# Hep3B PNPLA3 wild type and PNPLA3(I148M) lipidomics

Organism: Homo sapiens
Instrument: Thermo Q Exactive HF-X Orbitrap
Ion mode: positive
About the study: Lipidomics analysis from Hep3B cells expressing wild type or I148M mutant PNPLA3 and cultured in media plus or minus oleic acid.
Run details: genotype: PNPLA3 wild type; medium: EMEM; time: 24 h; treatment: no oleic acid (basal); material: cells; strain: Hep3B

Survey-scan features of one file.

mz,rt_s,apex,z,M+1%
371.327,97,7.4e5,1,19
279.159,99,3.5e6,1,19
301.141,99,2.1e6,1,17
324.217,99,1.8e6,1,19
316.321,99,7.5e5,1,20
378.321,99,6.5e5,1,21
268.263,100,6.0e5,1,18
342.167,100,5.1e5,1,26
468.308,104,4.8e6,1,25
393.329,106,6.6e5,2,52
568.340,107,8.2e5,1,32
548.346,107,5.2e5,1,31
468.389,108,9.9e5,1,28
512.416,108,1.4e6,1,28
556.442,108,1.3e6,-,-
688.520,108,8.5e5,-,-
526.293,108,6.4e5,1,32
592.372,108,5.2e5,1,34
494.324,112,6.4e6,1,26
544.340,112,2.3e6,1,29
332.331,113,1.8e6,1,23
452.277,113,6.4e5,1,22
502.293,114,2.0e6,1,29
520.340,115,1.3e6,-,-
482.324,125,2.6e6,1,27
316.284,125,9.8e5,1,22
570.356,125,5.4e5,1,34
326.378,126,1.3e6,1,25
790.588,127,6.2e5,1,41
330.337,129,1.1e6,1,21
746.562,130,9.1e5,1,43
339.289,131,9.7e5,1,22
703.539,131,5.1e5,-,-
302.305,134,1.6e6,1,19
508.340,135,9.3e5,1,29
546.355,139,7.2e5,1,33
502.316,145,8.6e5,1,31
485.289,145,8.4e5,1,34
529.327,145,7.6e5,1,19
530.348,145,7.2e5,1,34
482.405,146,1.8e6,-,-
394.352,146,6.4e5,1,20
688.520,147,1.0e6,1,41
438.379,148,1.1e6,1,23
400.342,149,2.9e6,1,24
644.494,149,1.5e6,1,38
350.326,149,7.8e5,-,-
600.468,150,2.0e6,1,29
311.256,152,6.2e5,1,17
556.442,153,2.2e6,1,36
610.372,153,5.1e5,-,-
512.415,154,2.7e6,1,29
229.674,154,1.0e6,-,-
478.329,154,8.3e5,-,-
286.310,154,5.9e5,-,-
991.671,154,5.5e5,1,65
580.292,154,5.1e5,-,-
476.274,155,1.4e6,1,34
499.588,155,1.1e6,-,-
534.295,155,1.1e6,1,31
493.122,155,1.1e6,-,-
502.347,155,6.7e5,-,-
483.408,155,5.6e5,-,-
352.245,155,5.2e5,-,-
468.389,156,2.4e6,1,28
313.273,156,1.3e6,1,27
436.281,156,5.8e5,-,-
540.447,158,1.4e6,-,-
246.243,158,6.1e5,-,-
424.363,159,1.9e6,1,27
492.389,159,5.9e5,-,-
532.977,160,5.3e5,-,-
469.313,161,2.6e6,1,20
380.337,161,1.5e6,1,25
628.499,161,1.3e6,-,-
363.310,161,8.7e5,-,-
716.551,161,7.9e5,-,-
567.355,161,7.1e5,1,28
681.343,161,6.5e5,-,-
672.525,162,1.1e6,1,37
550.374,163,5.4e5,-,-
594.376,163,1.7e6,-,-
544.337,163,1.6e6,1,29
760.578,163,6.9e5,1,49
525.859,163,5.5e5,-,-
584.473,164,1.4e6,1,33
486.346,164,1.0e6,-,-
509.334,164,7.7e5,1,21
336.310,164,6.9e5,1,28
360.362,165,1.3e6,1,26
346.333,165,5.9e5,1,27
595.380,166,5.7e5,-,-
420.332,171,5.4e5,1,22
654.332,173,1.6e6,1,37
637.305,173,1.5e6,1,38
603.497,173,1.1e6,2,82
650.439,173,9.3e5,1,35
402.667,174,6.0e5,3,76
480.345,182,1.7e6,1,25
622.408,185,1.0e6,-,-
408.293,186,4.5e6,1,27
470.215,186,1.6e6,1,28
636.424,189,5.6e5,1,36
344.316,189,5.4e5,1,24
482.361,190,2.0e6,1,30
468.309,194,8.6e5,1,26
358.368,195,7.6e5,1,26
536.371,198,7.5e5,1,31
666.434,198,7.5e5,1,41
508.377,199,6.4e5,1,32
299.258,199,5.2e5,1,21
554.176,205,1.5e6,1,48
371.101,205,9.1e5,1,31
698.461,211,5.2e5,1,42
382.310,218,5.7e5,1,31
716.552,219,1.0e6,-,-
672.526,222,1.4e6,1,38
374.363,225,5.4e5,1,26
628.499,226,1.9e6,1,39
428.373,227,1.3e6,1,27
650.439,228,5.8e6,1,37
584.473,229,2.6e6,1,35
540.447,232,3.0e6,1,33
506.360,236,6.4e5,-,-
496.421,237,3.3e6,1,31
608.324,237,5.3e5,1,29
1047.736,237,5.1e5,1,73
562.327,238,1.2e6,1,32
527.898,238,1.1e6,-,-
520.879,238,1.0e6,-,-
676.455,238,8.7e5,1,46
674.439,238,6.5e5,1,36
530.379,239,5.7e5,1,27
672.420,239,5.1e5,-,-
504.306,240,1.7e6,1,30
379.282,240,1.5e6,1,30
341.305,240,1.4e6,1,21
352.246,240,6.3e5,1,25
464.314,240,5.8e5,1,39
452.394,241,2.1e6,1,32
550.387,242,3.2e6,1,35
408.368,245,1.6e6,1,28
391.341,246,8.2e5,1,21
508.340,247,6.5e5,1,31
364.342,250,7.6e5,1,21
430.364,268,5.9e6,1,27
228.196,268,3.4e6,1,14
431.384,268,2.9e6,1,28
226.180,268,2.8e6,1,14
408.308,268,2.5e6,1,23
209.154,268,1.3e6,1,12
244.191,268,8.2e5,1,12
424.282,268,7.7e5,1,42
459.379,268,7.4e5,1,26
270.243,268,6.2e5,1,17
250.178,268,6.1e5,-,-
445.400,268,5.6e5,1,28
508.376,283,1.0e6,1,30
746.671,285,7.9e5,-,-
466.329,286,5.8e5,1,28
678.470,289,5.2e5,1,42
628.195,291,1.7e6,1,60
538.387,295,2.7e6,1,30
510.392,295,1.4e6,1,30
430.364,296,3.3e6,1,28
228.196,296,3.1e6,1,15
244.191,296,1.7e6,1,16
431.384,296,1.7e6,1,26
408.308,296,1.3e6,1,25
226.180,296,1.2e6,1,12
459.379,296,5.9e5,1,30
209.154,296,5.4e5,1,14
250.178,296,5.1e5,-,-
747.682,309,9.9e5,1,26
284.295,315,1.2e6,1,24
429.210,319,2.0e6,1,21
424.255,319,6.1e5,1,24
352.246,320,5.4e5,-,-
683.608,324,1.7e6,-,-
719.649,325,5.7e5,-,-
666.601,326,9.2e5,1,28
760.695,328,5.1e5,1,52
745.656,329,5.0e6,-,-
725.688,329,8.2e5,1,40
435.321,334,5.7e6,1,29
520.436,342,1.2e6,1,38
798.587,343,5.4e6,1,53
819.517,343,3.4e6,1,55
209.081,343,2.1e6,1,11
279.159,343,1.7e6,1,24
787.569,343,5.6e5,1,43
464.337,344,3.1e6,1,37
450.357,344,2.2e6,1,31
464.373,344,7.3e5,1,32
490.389,344,6.0e5,-,-
371.315,351,6.1e5,1,29
393.297,352,2.0e6,1,25
552.402,361,2.4e6,1,34
510.356,363,6.7e5,1,32
747.678,368,9.8e5,-,-
